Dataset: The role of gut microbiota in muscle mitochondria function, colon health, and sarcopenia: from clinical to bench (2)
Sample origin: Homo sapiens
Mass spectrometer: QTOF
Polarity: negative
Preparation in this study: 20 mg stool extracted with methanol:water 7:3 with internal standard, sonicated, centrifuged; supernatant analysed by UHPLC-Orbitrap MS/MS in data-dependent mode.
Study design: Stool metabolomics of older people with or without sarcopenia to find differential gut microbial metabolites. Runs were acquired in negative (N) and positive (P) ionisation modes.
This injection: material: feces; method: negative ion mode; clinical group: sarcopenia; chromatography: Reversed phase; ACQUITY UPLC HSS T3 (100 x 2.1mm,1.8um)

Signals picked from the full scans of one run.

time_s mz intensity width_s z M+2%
367 103.977 3.9e2 44 - -
367 197.930 2.7e2 2 - -
367 245.895 7.5e2 16 - -
367 222.832 4.8e2 23 - -
367 465.239 4.2e2 2 - -
367 253.827 3.7e2 8 - -
367 254.949 3.3e2 7 - -
368 243.160 3.9e2 26 - -
368 182.930 2.8e2 7 - -
368 215.165 3.9e2 5 - -
368 520.908 3.2e2 12 - -
369 442.280 3.6e2 6 - -
369 351.217 3.1e2 2 - -
369 487.235 1.2e3 9 1 -
369 391.178 7.5e2 12 - -
369 551.267 6.7e2 5 - -
369 269.136 2.9e2 7 - -
370 177.845 4.0e2 12 - -
370 211.133 3.3e2 2 - -
370 145.040 3.1e2 3 - -
371 363.941 3.7e2 38 - -
371 981.014 3.3e2 11 - -
371 131.038 2.8e2 2 - -
371 101.002 2.6e2 4 - -
372 261.113 8.3e2 3 - -
372 413.199 8.2e2 12 - -
372 110.984 3.0e2 2 - -
372 129.092 5.9e2 5 - -
372 405.263 5.1e2 3 - -
373 578.223 4.5e2 3 - -
374 159.045 7.4e2 3 - -
374 204.030 6.3e2 3 - -
375 378.008 5.3e2 2 - -
375 424.050 5.3e2 3 - -
375 426.048 4.5e2 2 - -
375 275.126 4.4e2 2 - -
375 463.305 2.7e2 2 - -
376 539.224 1.1e3 6 - -
376 515.180 1.0e3 5 - -
376 362.182 3.1e2 2 - -
376 555.190 1.1e3 4 1 -
376 577.170 6.0e2 5 - -
376 248.097 5.8e2 3 - -
376 311.200 4.5e2 5 - -
376 136.891 4.3e2 6 - -
376 622.058 4.0e2 2 - -
376 520.908 3.1e2 15 - -
376 575.156 3.0e2 2 - -
377 198.808 2.7e2 5 - -
377 413.233 7.8e2 5 - -
377 618.185 5.0e2 4 - -
377 615.210 4.0e2 3 - -
377 621.159 3.7e2 2 - -
377 540.227 3.4e2 4 - -
377 516.183 3.1e2 2 - -
378 413.162 4.7e2 3 - -
378 497.202 3.4e2 3 - -
378 257.175 3.7e2 4 - -
378 183.102 2.9e2 2 - -
379 270.974 3.8e2 5 - -
379 329.232 3.1e2 7 - -
379 455.206 5.9e2 3 - -
379 518.201 4.0e2 2 - -
379 477.285 3.3e2 2 - -
380 629.223 6.4e2 2 - -
380 258.819 4.0e2 24 - -
381 415.143 7.1e2 4 - -
381 393.194 7.4e2 5 - -
381 222.830 4.7e2 14 - -
381 145.864 3.3e2 6 - -
381 206.975 2.9e2 5 - -
382 198.907 7.5e2 33 - -
382 101.002 4.1e2 4 - -
382 199.902 3.3e2 3 - -
382 256.821 4.6e2 39 - -
382 241.793 3.2e2 3 - -
382 238.078 3.0e2 8 - -
382 171.102 2.4e2 5 - -
383 125.874 2.4e2 4 - -
383 411.183 1.2e3 4 1 -
383 463.305 5.0e2 2 - -
384 593.332 4.2e2 27 - -
384 405.263 8.2e2 4 - -
384 241.144 6.6e2 3 - -
384 487.235 4.7e2 4 - -
384 285.207 3.7e2 2 - -
385 327.216 3.9e2 3 - -
385 529.282 3.6e2 9 - -
385 253.144 6.0e2 8 - -
385 166.865 4.5e2 32 - -
385 499.916 3.0e2 2 - -
386 263.129 5.9e2 3 - -
386 222.834 3.8e2 4 - -
386 177.845 2.9e2 13 - -
386 254.948 2.9e2 4 - -
386 399.184 2.6e2 5 - -
387 217.850 3.8e2 15 - -
387 375.184 1.3e3 6 - -
387 527.267 6.3e2 11 - -
387 373.167 2.7e2 5 - -
387 299.005 2.7e2 4 - -
387 441.284 2.6e2 5 - -
387 200.903 2.5e2 7 - -
388 413.197 3.5e2 8 - -
388 143.991 3.9e2 35 - -
388 253.826 3.6e2 14 - -
388 257.761 2.8e2 3 - -
389 119.037 2.6e2 2 - -
389 195.933 9.2e2 57 - -
389 119.947 5.4e2 48 - -
389 416.197 4.4e2 3 - -
390 329.233 6.3e2 5 - -
390 101.002 3.4e2 5 - -
390 270.974 3.2e2 7 - -
390 517.317 3.2e2 2 - -
390 364.936 3.0e2 3 - -
391 141.128 8.9e2 37 - -
391 110.984 2.8e2 4 - -
392 405.264 1.0e3 4 - -
392 509.346 3.6e2 9 - -
392 114.934 3.1e2 5 - -
393 519.342 7.1e2 3 - -
393 257.175 3.4e2 12 - -
393 227.128 1.0e3 4 - -
393 425.167 5.0e2 9 - -
393 326.013 3.0e2 2 - -
394 473.242 5.0e2 12 - -
394 315.180 4.4e2 2 - -
394 550.318 3.9e2 2 - -
394 222.831 4.8e2 19 - -
394 520.908 3.4e2 3 - -
394 269.248 2.7e2 7 - -
395 527.266 3.7e2 4 - -
396 369.173 4.6e2 9 - -
396 179.841 3.3e2 6 - -
396 441.284 3.3e2 3 - -
396 197.930 2.9e2 11 - -
397 241.145 2.7e2 2 - -
398 206.975 4.0e2 17 - -
398 499.916 3.0e2 6 - -
399 399.184 1.1e3 5 - -
399 194.956 5.8e2 46 - -
399 405.264 8.3e2 4 - -
399 364.937 3.6e2 7 - -
400 200.138 3.4e2 13 - -
400 365.921 6.5e2 3 - -
400 286.127 3.1e2 4 - -
401 473.302 9.1e2 3 - -
401 387.967 7.1e2 3 - -
401 363.926 7.0e2 3 - -
401 149.009 4.3e2 2 - -
401 103.977 4.0e2 16 - -
401 475.300 3.8e2 2 - -
401 389.966 3.6e2 2 - -
401 277.032 5.6e2 3 - -
402 443.255 4.9e2 2 - -
402 224.826 5.3e2 53 - -
403 141.017 1.2e3 169 - -
403 217.850 4.4e2 15 - -
403 243.160 4.9e2 5 - -
404 531.298 4.4e2 4 - -
404 267.160 3.8e2 3 - -
404 158.939 2.7e2 4 - -
404 417.321 6.7e2 55 - -
405 253.826 2.7e2 5 - -
406 493.291 2.9e2 9 - -
406 515.267 1.1e3 4 1 -
406 463.305 6.2e2 5 - -
406 634.887 2.9e2 10 - -
407 529.867 2.7e2 3 - -
408 317.066 4.0e2 8 - -
408 197.930 3.1e2 12 - -
409 155.144 7.1e2 39 - -
409 182.930 3.9e2 5 - -
409 101.002 3.9e2 4 - -
410 353.233 3.8e2 2 - -
410 110.984 3.7e2 21 - -
410 520.908 3.3e2 12 - -
411 328.071 6.6e2 2 - -
411 511.272 6.2e2 6 - -
411 425.199 5.5e2 5 - -
411 682.415 4.5e2 5 - -
411 351.993 4.5e2 2 - -
411 309.130 7.2e2 3 - -
411 285.086 6.6e2 3 - -
411 325.096 4.7e2 2 - -
411 391.964 4.7e2 2 - -
411 329.232 4.4e2 3 - -
411 347.077 4.4e2 2 - -
411 209.117 4.0e2 2 - -
411 258.819 3.0e2 8 - -
412 504.222 1.1e3 3 - -
412 506.310 5.5e2 3 - -
412 477.204 1.2e3 3 1 41
412 369.173 4.6e2 9 - -
412 189.860 3.8e2 5 - -
412 257.175 3.2e2 20 - -
413 520.326 8.1e2 3 - -
413 443.255 5.9e2 4 - -
413 357.173 4.6e2 14 - -
413 253.826 2.9e2 4 - -
413 531.298 4.4e2 7 - -
413 983.989 3.9e2 161 - -
414 335.186 4.5e2 3 - -
414 182.930 3.5e2 3 - -
414 145.864 3.7e2 29 - -
415 173.013 4.8e2 70 - -
415 391.284 7.2e2 6 - -
415 187.133 3.7e2 5 - -
416 199.902 4.8e2 41 - -
417 520.909 3.6e2 5 - -
417 425.166 4.3e2 4 - -
417 634.888 2.6e2 4 - -
418 217.850 3.5e2 5 - -
418 270.974 3.5e2 21 - -
418 218.006 3.2e2 15 - -
418 364.937 2.9e2 10 - -
418 465.319 4.5e2 3 - -
419 143.108 8.6e2 5 - -
419 197.766 4.5e2 2 - -
420 556.217 9.3e2 4 - -
420 447.914 4.1e2 2 - -
421 492.331 8.7e2 3 - -
421 101.002 3.7e2 9 - -
421 531.297 2.9e2 2 - -
422 405.264 5.4e2 3 - -
422 138.020 2.7e2 5 - -
422 239.165 8.0e2 3 - -
422 279.158 5.5e2 3 - -
422 382.040 4.1e2 2 - -
423 143.991 3.4e2 12 - -
423 269.175 6.8e2 4 - -
423 100.927 2.5e2 3 - -
424 427.261 8.4e2 3 - -
424 410.230 7.2e2 6 - -
424 182.930 3.2e2 8 - -
425 451.305 1.3e3 3 1 -
425 201.025 7.1e2 49 - -
425 407.278 3.4e2 2 - -
425 529.866 3.2e2 12 - -
425 467.279 2.8e2 4 - -
425 591.317 8.0e2 4 - -
425 515.301 3.9e2 14 - -
426 270.974 4.0e2 5 - -
426 169.159 2.7e2 5 - -
427 222.830 4.8e2 35 - -
427 327.217 3.7e2 3 - -
427 189.861 3.3e2 17 - -
427 319.165 3.1e2 2 - -
427 768.863 3.0e2 2 - -
427 511.361 2.9e2 7 - -
428 656.327 1.3e3 4 1 -
428 155.865 1.1e3 5 - -
428 673.306 5.7e2 4 - -
428 629.309 5.5e2 4 - -
428 417.263 4.3e2 2 - -
428 135.895 3.7e2 11 - -
428 695.273 3.4e2 2 - -
428 617.329 9.3e2 3 1 -
428 680.325 5.2e2 2 - -
428 696.288 5.2e2 3 - -
428 693.315 5.2e2 2 - -
428 375.183 3.2e2 5 - -
429 289.155 4.1e2 2 - -
429 531.298 3.5e2 4 - -
429 691.306 3.3e2 3 - -
429 499.916 3.2e2 12 - -
429 177.091 2.6e2 2 - -
430 356.170 5.0e2 3 - -
430 410.230 4.7e2 2 - -
430 529.282 2.9e2 3 - -
430 218.007 2.8e2 2 - -
430 511.325 2.7e2 7 - -
430 221.155 3.7e2 2 - -
431 203.832 4.0e2 3 - -
431 256.821 2.8e2 8 - -
431 513.288 9.9e2 7 - -
431 511.272 5.1e2 10 - -
432 267.123 1.1e3 3 - -
433 552.107 7.3e2 3 - -
433 571.177 4.4e2 2 - -
433 779.543 9.6e2 2 1 -
433 550.109 7.8e2 3 - -
433 471.271 6.9e2 4 - -
433 485.256 5.6e2 3 - -
433 495.331 4.5e2 30 - -
433 447.228 4.0e2 3 - -
433 427.243 3.7e2 2 - -
433 449.289 3.0e2 2 - -
433 550.233 2.7e2 2 - -
434 425.245 9.0e2 3 - -
434 474.245 6.5e2 2 - -
434 537.229 4.1e2 3 - -
434 257.175 4.0e2 5 - -
434 634.888 3.3e2 20 - -
435 427.215 1.2e3 5 - -
435 260.946 2.8e2 2 - -
435 269.248 4.0e2 33 - -
436 382.174 3.4e2 3 - -
436 457.156 3.0e2 3 - -
436 529.865 2.4e2 3 - -
437 460.132 4.4e2 6 - -
437 300.141 3.8e2 7 - -
437 297.167 3.7e2 6 - -
437 191.858 3.1e2 6 - -
438 119.947 5.1e2 68 - -
438 247.892 3.7e2 9 - -
438 444.166 3.2e2 2 - -
438 493.314 3.2e2 7 - -
438 535.271 7.5e2 6 - -
439 197.929 3.3e2 5 - -
440 171.103 2.5e2 4 - -
440 220.846 3.3e2 3 - -
440 364.938 3.2e2 11 - -
440 189.860 2.8e2 3 - -
440 770.861 2.8e2 4 - -
441 173.013 4.0e2 8 - -
441 473.217 3.1e2 2 - -
442 427.179 3.3e2 4 - -
442 214.152 3.1e2 9 - -
442 768.861 3.0e2 15 - -
442 102.924 2.8e2 4 - -
442 279.767 2.6e2 5 - -
443 389.268 8.5e2 4 - -
443 677.425 4.9e2 2 - -
443 206.975 2.8e2 6 - -
443 653.380 3.5e2 2 - -
444 218.005 2.4e2 3 - -
444 170.887 7.7e2 66 - -
444 465.319 7.4e2 4 - -
444 203.832 3.3e2 9 - -
444 650.865 2.6e2 3 - -
444 447.311 2.2e2 3 - -
445 218.876 9.7e2 67 - -
445 145.865 4.7e2 67 - -
445 191.858 3.4e2 4 - -
446 460.131 3.1e2 3 - -
446 444.166 3.1e2 2 - -
446 515.300 3.0e2 9 - -
447 454.280 5.0e2 3 - -
447 552.125 4.7e2 2 - -
447 473.286 4.4e2 3 - -
448 449.242 4.2e2 2 - -
448 476.260 4.0e2 2 - -
448 189.861 2.8e2 8 - -
448 471.240 7.6e2 6 - -
449 395.188 9.7e2 5 - -
449 493.351 5.0e2 3 - -
449 469.308 2.6e2 2 - -
450 270.974 3.5e2 23 - -
450 449.289 3.9e2 3 - -
451 389.268 6.0e2 4 - -
451 523.308 3.1e2 6 - -
451 247.892 3.1e2 8 - -
451 260.946 4.3e2 6 - -
451 397.204 3.9e2 4 - -
451 182.930 3.5e2 20 - -
451 240.924 2.9e2 5 - -
452 436.246 4.5e2 5 - -
452 449.244 3.8e2 3 - -
453 783.575 5.9e2 2 - -
453 476.262 5.8e2 3 - -
453 552.124 5.2e2 2 - -
453 473.287 5.0e2 4 - -
453 211.134 3.4e2 3 - -
453 194.956 3.3e2 5 - -
454 488.236 1.2e3 4 - -
455 513.287 8.5e2 6 - -
455 499.329 3.9e2 3 - -
455 500.335 2.5e2 2 - -
456 195.139 5.2e2 4 - -
456 511.271 4.4e2 10 - -
456 173.013 3.7e2 12 - -
456 206.975 2.3e2 3 - -
457 193.815 2.8e2 8 - -
457 102.924 2.7e2 4 - -
458 547.257 4.6e2 4 - -
458 770.394 4.1e2 2 - -
458 197.962 4.0e2 10 - -
458 509.219 6.8e2 4 - -
458 277.770 4.1e2 5 - -
459 550.109 6.6e2 3 - -
459 552.107 6.1e2 4 - -
459 279.767 3.6e2 34 - -
459 227.202 3.1e2 2 - -
459 471.271 1.2e3 5 1 -
459 801.525 9.3e2 3 1 -
459 571.179 7.3e2 4 - -
459 553.206 5.3e2 2 - -
459 550.232 4.8e2 4 - -
459 178.834 4.2e2 8 - -
459 529.187 3.7e2 2 - -
460 485.256 9.8e2 4 1 -
460 495.331 4.3e2 13 - -
460 526.188 3.7e2 3 - -
460 537.229 3.7e2 4 - -
461 169.159 7.3e2 40 - -
462 435.310 3.9e2 2 - -
463 102.923 2.6e2 5 - -
463 194.928 4.6e2 30 - -
